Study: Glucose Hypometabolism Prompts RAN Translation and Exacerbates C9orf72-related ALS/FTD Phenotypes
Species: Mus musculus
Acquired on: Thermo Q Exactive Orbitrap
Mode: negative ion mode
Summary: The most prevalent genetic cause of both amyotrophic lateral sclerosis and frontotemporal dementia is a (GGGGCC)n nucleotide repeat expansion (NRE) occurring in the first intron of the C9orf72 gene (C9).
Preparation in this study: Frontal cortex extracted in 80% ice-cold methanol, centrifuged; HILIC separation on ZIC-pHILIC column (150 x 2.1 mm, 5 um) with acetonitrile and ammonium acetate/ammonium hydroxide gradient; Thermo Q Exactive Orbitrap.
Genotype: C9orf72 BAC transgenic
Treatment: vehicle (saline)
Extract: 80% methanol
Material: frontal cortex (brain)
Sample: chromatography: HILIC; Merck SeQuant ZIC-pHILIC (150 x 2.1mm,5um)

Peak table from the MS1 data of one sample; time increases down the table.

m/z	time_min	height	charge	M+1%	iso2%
142.020	5.31	2.1e5	-	-	-
112.999	5.31	2.1e5	-	-	-
504.221	5.31	4.7e4	-	-	-
431.099	5.31	2.6e4	-	-	-
121.004	5.31	2.6e4	-	-	-
391.142	5.33	4.9e4	-	-	-
134.056	5.33	3.9e4	-	-	-
719.163	5.33	3.9e4	-	-	-
141.011	5.33	2.9e4	-	-	-
623.174	5.33	2.8e4	-	-	-
211.097	5.33	2.3e4	-	-	-
119.030	5.35	3.4e4	-	-	-
99.045	5.35	3.3e4	-	-	-
179.035	5.35	3.3e4	-	-	-
158.989	5.35	3.1e4	-	-	-
388.073	5.35	2.6e4	-	-	-
466.101	5.35	2.5e4	-	-	-
446.069	5.35	2.5e4	-	-	-
127.076	5.35	2.2e4	-	-	-
392.138	5.37	2.1e5	1	16	-
223.020	5.37	1.8e5	1	11	-
238.994	5.37	2.6e4	-	-	-
185.045	5.37	2.4e4	-	-	-
152.071	5.37	2.4e4	-	-	-
294.993	5.37	2.2e4	-	-	-
134.038	5.37	2.1e4	-	-	-
233.012	5.37	1.9e4	-	-	-
466.051	5.37	1.9e4	-	-	-
130.042	5.37	1.9e4	-	-	-
157.994	5.37	1.7e4	-	-	-
263.012	5.39	4.9e4	-	-	-
401.144	5.39	4.9e4	-	-	-
448.040	5.39	3.9e4	-	-	-
227.140	5.39	3.4e4	-	-	-
197.042	5.41	1.6e5	-	-	-
170.024	5.41	1.3e5	-	-	-
172.021	5.41	4.9e4	-	-	-
364.106	5.41	3.3e4	-	-	-
135.020	5.41	2.6e4	-	-	-
141.011	5.41	2.6e4	-	-	-
124.991	5.41	2.1e4	-	-	-
112.988	5.41	1.7e4	-	-	-
305.023	5.43	6.3e4	-	-	-
530.043	5.43	2.3e4	-	-	-
201.113	5.43	2.0e4	-	-	-
205.071	5.43	1.8e4	-	-	-
165.030	5.43	1.8e4	-	-	-
241.217	5.43	1.8e4	-	-	-
299.006	5.45	9.8e4	-	-	-
246.981	5.45	6.7e4	-	-	-
229.038	5.45	2.8e4	-	-	-
111.056	5.45	2.6e4	-	-	-
263.103	5.45	2.6e4	-	-	-
345.015	5.45	2.6e4	-	-	-
328.984	5.45	2.5e4	-	-	-
387.026	5.45	2.5e4	-	-	-
133.052	5.45	2.3e4	-	-	-
169.050	5.45	2.1e4	-	-	-
262.955	5.45	2.0e4	-	-	-
178.018	5.45	2.0e4	-	-	-
192.066	5.45	1.9e4	-	-	-
283.028	5.47	3.3e4	-	-	-
218.049	5.47	2.7e4	-	-	-
119.000	5.47	2.3e4	-	-	-
185.118	5.47	1.9e4	-	-	-
281.248	5.47	1.8e4	-	-	-
118.041	5.47	1.8e4	-	-	-
125.900	5.49	8.9e4	1	12	-
119.030	5.49	3.4e4	-	-	-
141.011	5.49	3.2e4	-	-	-
112.023	5.49	2.0e4	-	-	-
137.967	5.49	2.0e4	-	-	-
170.833	5.51	4.7e4	-	-	-
381.009	5.51	3.1e4	-	-	-
168.836	5.51	3.0e4	-	-	-
175.097	5.51	2.1e4	-	-	-
119.002	5.53	1.8e4	-	-	-
143.991	5.56	2.8e4	-	-	-
441.224	5.58	1.8e4	-	-	-
146.966	5.58	1.8e4	-	-	-
186.113	5.60	5.6e4	-	-	-
128.039	5.60	4.0e4	-	-	-
214.833	5.60	1.9e4	-	-	-
119.039	5.62	3.7e4	-	-	-
286.973	5.62	1.8e4	-	-	-
113.049	5.64	4.4e4	-	-	-
264.145	5.66	5.2e4	1	17	-
176.038	5.69	1.4e5	-	-	-
174.023	5.69	1.3e5	-	-	-
146.028	5.69	6.8e4	-	-	-
340.924	5.69	3.3e4	-	-	-
112.047	5.69	2.7e4	-	-	-
204.124	5.69	2.2e4	-	-	-
130.033	5.69	1.9e4	-	-	-
112.020	5.69	1.9e4	-	-	-
181.009	5.71	8.6e4	-	-	-
256.996	5.71	1.9e4	-	-	-
276.931	5.73	2.0e4	-	-	-
256.026	5.73	1.9e4	-	-	-
418.092	5.84	3.8e4	-	-	-
